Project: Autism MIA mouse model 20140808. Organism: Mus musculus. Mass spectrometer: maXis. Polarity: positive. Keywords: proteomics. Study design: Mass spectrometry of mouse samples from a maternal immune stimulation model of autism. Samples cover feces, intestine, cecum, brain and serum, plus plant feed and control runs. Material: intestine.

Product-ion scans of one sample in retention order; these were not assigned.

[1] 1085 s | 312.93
311.13	27
294.92	100
290.89	30
286.42	28
284.91	28
278.95	30
278.91	44
276.91	42
276.73	28
269.92	30
264.41	32
263.90	34
260.91	28
258.90	34
254.06	37
249.95	27
248.90	30
245.47	27
233.90	25
198.93	31
109.33	28
76.98	33

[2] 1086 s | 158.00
154.98	27
148.56	31
143.53	39
143.48	64
142.98	91
142.54	28
134.98	80
134.94	33
134.48	31
133.98	100
129.02	29
128.96	28
125.02	34
121.94	32
120.24	26
115.97	33
113.98	26
107.46	35
106.96	36
97.96	39
76.70	29
48.29	36

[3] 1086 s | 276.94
273.91	25
260.92	23
257.99	27
257.97	43
241.93	24
234.95	100
234.01	28
232.94	24
230.08	24
216.94	27
212.92	22
210.91	28
207.63	28
206.90	23
198.93	36
195.91	28
190.92	23
185.72	31
152.95	23
134.94	31
113.42	22
99.32	27

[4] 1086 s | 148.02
148.04	36
148.02	27
147.93	30
146.12	31
143.48	34
139.56	30
137.06	37
134.98	32
134.94	43
134.48	65
132.00	28
130.01	100
124.97	37
121.10	31
119.04	33
117.00	37
113.11	27
105.95	27
101.12	23
91.05	27
89.46	37
89.45	39

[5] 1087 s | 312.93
299.90	22
294.92	100
292.44	24
285.22	20
276.91	28
276.80	18
269.92	47
267.92	19
266.61	17
264.56	20
262.63	18
254.92	21
236.91	19
230.93	22
224.11	17
215.98	17
215.93	20
215.60	19
211.14	18
163.11	18
120.05	18
109.97	18

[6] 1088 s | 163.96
160.56	40
148.57	49
146.48	50
142.99	100
139.56	49
139.50	47
136.00	47
135.97	49
134.98	45
134.94	71
133.98	51
131.05	51
128.04	41
125.47	90
124.97	85
121.55	44
120.97	43
115.97	43
110.04	47
107.46	40
88.96	52
65.18	43

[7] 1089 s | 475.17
475.17	91
472.14	47
469.20	37
447.85	34
444.53	32
440.82	48
435.51	41
432.87	40
421.58	44
420.33	32
390.92	33
385.38	41
373.10	43
310.88	44
300.15	100
299.15	37
241.15	34
212.09	32
159.01	32
152.06	39
145.06	35
135.81	36

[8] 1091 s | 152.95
153.25	30
152.95	32
152.92	33
152.91	21
151.12	38
142.99	41
134.98	22
134.94	33
133.27	13
128.99	34
128.05	36
125.47	52
124.98	45
124.82	16
119.17	15
118.99	48
116.94	100
110.04	55
100.96	49
89.47	44
76.58	23

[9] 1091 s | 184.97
172.97	34
164.49	21
163.97	30
163.48	19
162.02	20
148.56	20
146.01	19
143.95	20
142.98	38
142.49	22
139.75	19
139.56	41
137.95	22
134.97	20
134.52	22
134.48	19
133.98	100
126.47	24
124.97	30
115.97	57
106.96	40
101.94	20

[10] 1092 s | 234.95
234.95	100
231.94	34
230.93	43
216.95	35
200.95	46
198.93	45
194.94	42
193.93	40
193.71	33
193.56	33
191.96	34
191.93	37
187.45	44
170.97	44
167.05	46
164.92	37
152.95	33
132.91	46
130.07	36
123.10	34
112.02	32
104.96	42

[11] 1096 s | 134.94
135.01	38
134.96	38
134.94	38
131.97	32
129.05	53
125.47	54
124.97	100
115.97	57
106.97	39
97.96	42
71.71	54
52.58	21
52.05	46

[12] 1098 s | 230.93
230.92	71
229.14	100
218.06	43
215.93	34
211.01	36
210.08	43
206.96	53
200.95	66
195.51	32
192.03	38
191.94	77
177.57	41
173.93	50
169.09	40
161.03	62
160.12	32
156.98	31
155.92	37
147.98	32
142.87	31
73.84	43
59.71	44

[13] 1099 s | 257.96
258.04	30
257.97	65
246.50	39
241.98	43
236.94	31
234.95	100
219.93	30
216.94	35
216.02	31
214.91	39
206.52	31
198.94	33
198.01	36
194.91	31
191.94	30
182.94	38
181.55	55
180.04	31
158.93	34
153.80	31
142.06	34
109.10	43

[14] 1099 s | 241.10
241.15	47
241.11	100
239.12	36
238.57	32
237.96	34
230.41	40
218.95	39
218.06	42
210.94	39
209.05	30
207.15	40
203.95	36
201.93	32
200.95	35
198.14	49
197.92	31
194.91	29
191.06	37
187.06	44
166.08	38
148.97	38
121.08	29

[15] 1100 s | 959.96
959.96	100
956.56	24
940.98	32
873.20	27
868.71	21
849.09	22
832.35	21
822.68	19
819.17	25
810.69	25
726.90	24
667.19	35
554.83	22
478.13	24
420.22	20
410.29	24
396.20	28
256.14	26
244.15	24
204.08	21
168.07	23
164.92	20

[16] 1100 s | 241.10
241.45	45
241.19	32
241.13	49
241.11	100
239.17	48
230.09	46
223.97	35
220.97	47
220.94	36
213.95	39
207.06	30
205.92	43
203.96	45
200.00	52
193.10	41
191.41	42
182.94	41
173.00	34
158.98	33
146.98	34
144.03	39
118.06	37

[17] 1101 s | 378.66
378.66	100
376.53	52
376.05	53
359.87	51
355.47	65
346.93	68
346.89	62
343.91	53
339.90	59
336.88	48
332.85	53
331.11	78
329.90	48
317.90	58
305.37	52
300.91	64
299.47	49
292.95	63
290.90	73
282.10	63
272.95	48
205.12	63

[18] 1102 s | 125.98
120.94	41
116.93	37
113.06	39
111.33	5
106.96	100
100.03	46

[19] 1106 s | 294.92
295.21	39
295.11	100
277.46	31
276.90	34
272.04	31
269.92	34
262.58	39
258.86	31
253.13	40
250.94	30
250.79	31
249.12	39
236.95	36
236.20	37
235.44	43
232.93	43
216.10	33
186.07	32
176.94	37
166.09	41
121.06	33
91.30	33

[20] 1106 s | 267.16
267.16	100
255.13	39
251.03	33
242.50	36
240.94	46
239.93	40
235.98	35
234.96	40
230.93	40
227.96	37
224.63	35
222.92	40
219.85	43
202.95	36
198.93	32
195.92	34
192.09	42
175.03	31
164.90	30
147.00	36
127.88	33
121.07	31

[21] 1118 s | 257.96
254.97	47
252.42	38
246.15	50
242.99	45
241.43	54
235.98	34
234.95	100
233.43	36
223.02	35
214.92	36
212.92	42
210.96	33
203.93	43
198.94	44
194.92	33
182.96	41
179.62	36
173.93	82
164.97	37
140.96	39
131.04	37
115.97	36

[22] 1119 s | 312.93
312.93	60
308.91	38
306.89	35
294.92	40
289.86	40
288.15	45
281.17	42
279.88	46
276.91	100
270.92	50
269.11	38
267.78	46
257.30	38
251.04	36
231.92	35
230.57	41
229.05	35
219.56	45
182.88	63
174.98	37
109.99	38
76.73	44

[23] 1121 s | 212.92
213.15	50
212.92	36
211.06	34
209.95	39
200.94	76
194.96	37
192.55	34
188.96	32
184.96	41
180.46	41
175.95	35
173.47	41
172.98	41
163.96	68
157.02	37
147.00	35
142.99	57
134.99	34
134.43	38
133.98	100
129.00	34
115.97	35

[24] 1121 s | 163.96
164.16	50
160.58	57
154.97	45
148.57	47
143.10	44
141.00	47
139.56	100
133.98	69
128.55	44
125.98	51
125.48	44
124.97	52
124.16	45
123.49	45
121.55	46
120.94	45
120.05	47
119.53	45
119.00	44
115.97	78
114.11	54
106.96	58

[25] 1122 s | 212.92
209.95	23
200.95	23
192.99	18
191.94	23
189.47	18
187.52	20
174.99	22
173.97	21
172.96	24
166.96	20
163.96	18
162.99	18
155.45	18
134.48	33
133.98	100
130.06	18
125.98	42
124.97	58
107.97	21
97.96	23
95.08	18
88.95	18

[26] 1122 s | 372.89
372.89	94
363.40	41
361.89	44
354.89	100
350.37	36
346.39	36
337.51	35
336.86	78
335.94	43
325.95	44
322.41	47
322.16	39
310.08	41
307.39	41
286.59	36
285.73	53
273.39	38
264.53	36
240.90	41
174.02	38
171.99	37
133.09	35

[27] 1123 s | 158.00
155.99	21
152.99	22
145.99	24
145.04	20
143.99	22
143.48	21
142.98	71
134.48	24
133.98	61
128.51	24
125.51	20
125.47	44
124.97	19
120.97	23
116.97	20
115.97	100
115.05	21
109.10	23
106.99	19
106.96	21
97.96	22
52.21	22

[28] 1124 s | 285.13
285.28	24
285.16	25
285.13	100
273.42	27
270.93	32
269.92	29
269.21	27
263.99	24
261.42	25
250.92	32
244.94	29
229.94	28
228.90	27
226.92	23
224.93	32
219.89	27
216.06	25
214.43	24
207.01	24
205.07	26
164.98	24
103.07	24

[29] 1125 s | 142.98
142.98	31
142.95	27
138.56	37
134.94	22
133.98	100
132.49	16
131.96	34
125.99	32
125.47	43
125.01	37
124.97	42
121.97	31
121.14	41
118.94	22
103.95	38
97.96	19
78.65	37

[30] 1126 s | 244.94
244.94	37
241.05	31
240.91	53
235.96	25
232.92	38
230.93	43
228.94	40
217.13	43
213.47	40
212.93	35
212.46	47
204.47	36
203.91	30
195.94	38
194.99	34
167.54	100
162.96	28
158.04	46
127.09	31
126.68	25
109.10	40
57.64	41

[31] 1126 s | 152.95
152.95	83
151.12	20
149.01	9
142.73	25
142.03	39
140.06	30
137.06	25
137.00	28
135.95	28
134.94	93
128.05	43
125.02	31
122.84	22
120.09	29
116.93	100
110.01	22
101.74	4
100.99	28
92.03	30
86.21	37
52.03	28

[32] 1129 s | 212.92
209.96	71
204.47	55
194.91	41
189.47	53
185.97	39
184.97	41
181.99	39
181.46	42
176.46	42
172.99	42
164.28	40
155.93	58
143.98	44
143.49	45
142.99	70
134.48	41
133.98	100
125.99	40
125.98	55
124.97	47
115.97	56
76.96	48

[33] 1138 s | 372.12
372.13	100
369.40	38
355.88	35
354.89	74
350.13	51
346.87	37
338.89	43
335.32	48
334.92	52
321.40	38
320.42	50
307.60	43
307.11	35
295.10	52
285.62	50
273.14	35
272.34	38
262.91	40
262.25	38
259.90	50
254.06	50
218.45	50

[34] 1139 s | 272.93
273.02	48
272.93	35
270.94	48
262.93	36
262.00	51
258.91	47
254.92	42
252.99	40
252.97	35
251.94	43
234.95	100
220.58	47
218.42	40
216.95	71
214.92	37
212.92	38
199.42	43
198.92	37
192.57	49
131.00	45
130.85	42
102.86	45

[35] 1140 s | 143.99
138.96	20
134.98	33
134.95	32
133.98	100
133.95	24
131.96	23
128.98	30
126.99	34
125.95	35
124.97	31
121.96	31
120.02	30
117.93	21
115.96	28
111.55	44
106.97	39
105.73	14
104.00	25
103.95	28
101.95	27
100.11	29
97.96	36

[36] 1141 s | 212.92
212.97	54
211.12	54
209.96	45
209.94	46
202.94	48
189.08	46
181.99	60
173.97	44
172.97	87
168.98	44
166.95	44
163.96	57
163.60	54
154.95	46
143.49	46
142.99	64
134.98	46
134.48	52
133.98	100
106.97	55
104.91	43
60.13	43

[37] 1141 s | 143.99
141.06	38
133.98	100
131.96	95
124.97	55
121.97	34
118.68	32
116.97	48
116.03	45
115.98	51
113.49	26
109.96	33
108.47	40
106.96	19
104.00	35
103.95	72
102.02	41
98.95	33
98.46	30
98.37	23
97.95	31
73.20	17
61.58	55

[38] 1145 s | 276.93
268.41	20
264.88	20
253.42	29
252.96	36
236.95	32
235.95	24
234.95	100
232.44	28
216.94	41
215.90	23
208.98	20
198.96	22
198.93	27
194.98	26
180.95	22
156.89	22
152.98	19
152.96	47
134.94	36
77.64	25
61.72	26
50.39	22

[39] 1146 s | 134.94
135.11	17
134.98	50
134.94	48
124.97	84
117.93	32
116.98	10
115.97	77
107.42	35
106.96	100
89.45	35

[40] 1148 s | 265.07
262.93	39
248.94	36
240.11	34
239.93	36
237.08	41
234.94	42
232.96	29
232.45	39
230.93	100
223.08	42
222.92	32
215.90	40
214.61	39
202.93	32
200.07	41
191.66	46
185.17	46
184.98	35
180.93	39
168.94	40
152.96	43
148.99	48

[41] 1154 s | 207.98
193.96	41
188.02	37
187.96	38
186.97	42
185.97	39
184.97	89
183.57	59
179.91	39
178.00	50
176.99	40
175.96	100
166.97	44
161.90	41
158.41	39
157.11	45
145.46	41
138.92	47
136.07	50
134.94	51
120.96	45
118.95	41
112.94	42

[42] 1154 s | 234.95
234.95	100
219.96	27
216.94	37
214.92	24
208.93	29
203.61	24
202.97	27
202.45	26
201.94	24
200.95	29
198.93	29
197.07	26
187.26	23
182.94	25
169.59	31
168.93	25
152.95	23
136.99	24
135.98	24
124.98	24
76.75	26
52.69	26

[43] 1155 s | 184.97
184.97	40
179.94	27
170.97	31
162.55	27
152.95	45
145.93	25
143.95	34
143.48	31
142.98	85
141.95	28
137.95	26
137.06	32
134.98	27
134.04	28
133.98	100
127.97	32
126.47	35
124.97	30
116.97	46
115.97	33
106.96	31
97.96	26

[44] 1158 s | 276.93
269.91	29
261.93	34
260.92	31
257.98	67
252.96	34
251.08	29
249.90	32
248.94	28
238.90	36
234.95	84
231.92	29
228.47	30
219.12	35
216.94	55
205.93	27
198.95	30
183.37	29
180.95	100
180.92	37
152.95	32
151.52	27
90.67	39

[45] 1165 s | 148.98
148.98	21
148.87	11
143.98	28
142.98	23
137.06	23
135.99	19
133.97	20
132.58	13
130.01	32
129.99	20
128.05	24
124.97	17
123.96	22
119.06	25
116.96	26
110.51	28
105.95	100
102.48	23
100.03	30
96.00	36
94.70	3

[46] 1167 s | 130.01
130.01	69
117.93	62
116.93	100
113.96	56
109.00	89
107.78	25
107.30	40
106.67	40
98.47	58
88.98	76
63.81	96

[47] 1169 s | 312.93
306.90	30
301.47	30
295.92	40
294.92	41
291.40	29
290.90	30
289.97	29
281.91	43
279.43	31
277.91	28
276.97	31
276.90	100
272.08	27
270.88	30
268.02	39
263.08	28
258.89	47
245.88	30
245.07	37
240.79	27
187.43	32
125.51	29

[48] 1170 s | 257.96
256.08	43
251.92	56
242.06	42
238.41	58
237.95	51
236.95	56
234.95	100
223.95	43
216.93	46
216.00	54
203.93	74
198.93	67
194.45	42
187.14	56
164.76	46
158.93	50
136.06	48
133.97	55
132.09	56
125.47	43
116.47	50
77.86	52

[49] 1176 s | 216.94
211.21	40
209.95	41
207.90	54
207.53	54
205.46	42
203.08	42
202.95	50
200.95	65
193.96	50
178.44	48
175.93	47
172.48	50
168.53	54
167.04	100
166.05	39
165.92	38
163.04	46
159.02	39
149.06	49
148.98	50
115.97	56
69.98	38

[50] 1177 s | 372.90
359.88	32
356.88	46
354.89	100
340.96	32
336.21	38
335.08	36
330.90	34
320.60	37
319.89	32
318.87	66
312.90	34
305.03	39
302.89	38
297.93	36
288.01	32
258.93	45
256.86	33
249.07	34
242.34	34
194.90	34
135.13	34
113.05	40

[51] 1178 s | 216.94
217.11	35
216.95	45
200.93	49
199.03	53
197.06	57
196.95	38
193.96	52
191.93	46
187.11	39
183.93	100
174.97	40
164.99	43
162.93	35
156.97	35
156.93	42
152.95	35
150.97	36
149.04	49
133.99	40
120.44	41
113.04	35
95.08	49

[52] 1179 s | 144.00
134.98	31
133.98	100
133.79	32
131.96	29
127.47	38
126.18	28
125.99	40
124.98	64
121.97	31
116.98	26
115.97	40
108.52	38
108.03	38
106.96	27
103.96	31
101.95	31
100.11	29
97.95	34
85.47	26
79.49	47
70.59	32
70.01	28

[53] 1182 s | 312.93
312.93	92
306.90	37
295.92	43
294.93	97
292.89	47
278.92	55
276.91	100
272.92	41
266.99	35
266.92	48
248.90	48
247.09	36
243.87	36
230.26	48
229.09	47
227.06	38
218.64	51
212.96	37
203.04	52
132.49	42
82.17	47
54.57	43

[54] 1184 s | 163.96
163.97	63
163.95	47
149.07	47
148.56	47
142.99	44
139.57	75
137.29	42
137.06	41
133.98	72
132.03	48
127.96	46
125.47	48
124.97	100
118.53	52
116.53	43
115.97	46
112.54	46
106.96	45
97.96	52
97.51	45
90.57	43
49.27	43

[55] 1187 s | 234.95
234.95	100
234.70	27
231.46	31
231.43	33
230.93	28
222.94	35
219.00	35
217.94	35
216.94	48
214.93	27
212.45	28
205.08	32
199.93	60
198.93	98
193.94	26
191.94	27
184.94	28
182.93	36
174.95	33
168.93	27
91.05	29
56.44	27

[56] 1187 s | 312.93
312.93	71
298.90	41
295.92	37
294.92	100
294.45	38
291.65	39
282.97	35
276.91	59
276.74	35
272.10	37
271.92	37
270.43	35
269.07	36
264.90	37
261.41	43
247.06	34
223.94	37
219.90	35
211.08	33
206.89	33
180.72	38
161.57	37

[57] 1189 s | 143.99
144.00	69
133.98	100
131.96	48
131.04	42
128.98	39
127.47	65
125.99	88
124.97	98
122.02	50
121.97	44
115.97	70
111.96	60
106.97	51
106.50	44
105.99	33
104.00	38
103.95	82
102.01	51
101.96	76
66.09	33
55.10	43
48.82	57

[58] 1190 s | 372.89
368.88	38
359.99	40
359.37	31
358.91	33
358.85	38
354.88	100
348.88	39
345.27	41
337.18	38
334.90	32
329.89	40
318.86	78
316.11	40
312.61	37
301.91	31
301.22	34
300.89	32
283.22	47
172.04	38
156.26	35
151.15	30
145.00	43

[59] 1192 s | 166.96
164.46	44
154.00	37
147.07	38
146.82	27
146.47	38
144.99	52
144.57	37
142.98	44
141.02	50
138.38	23
137.94	36
136.52	9
136.48	70
133.98	35
133.53	27
126.99	37
125.99	100
124.06	39
107.97	39
73.55	40
53.08	5
52.63	27

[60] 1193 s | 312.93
312.93	53
304.90	36
299.92	33
297.99	33
294.92	100
291.93	28
287.16	30
283.91	32
282.56	40
281.43	37
278.92	28
277.87	30
276.96	29
276.91	44
275.02	29
269.94	48
258.89	38
246.90	28
235.68	30
226.96	30
218.39	31
152.36	29

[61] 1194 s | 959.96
959.97	100
932.46	27
916.62	37
872.64	28
855.48	32
855.38	34
845.14	36
779.11	37
773.14	38
731.72	25
663.37	24
662.29	27
645.25	28
620.69	29
559.54	25
411.25	34
409.16	32
341.14	28
308.21	26
300.15	36
296.12	39
155.08	28

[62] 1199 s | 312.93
312.94	77
307.90	43
295.92	64
294.92	100
291.44	41
284.23	47
283.95	50
279.63	42
278.91	42
277.94	48
276.91	89
269.97	53
260.95	61
258.90	77
252.94	64
230.78	45
224.41	47
199.13	50
185.08	44
174.56	50
168.19	45
132.05	47

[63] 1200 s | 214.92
212.45	45
210.45	45
201.95	44
200.95	60
199.14	48
199.07	45
193.02	44
187.64	52
181.98	50
180.15	44
173.46	42
167.10	73
164.96	64
163.11	45
160.92	46
158.04	45
147.98	49
143.98	43
135.12	50
134.98	43
125.98	100
71.85	43
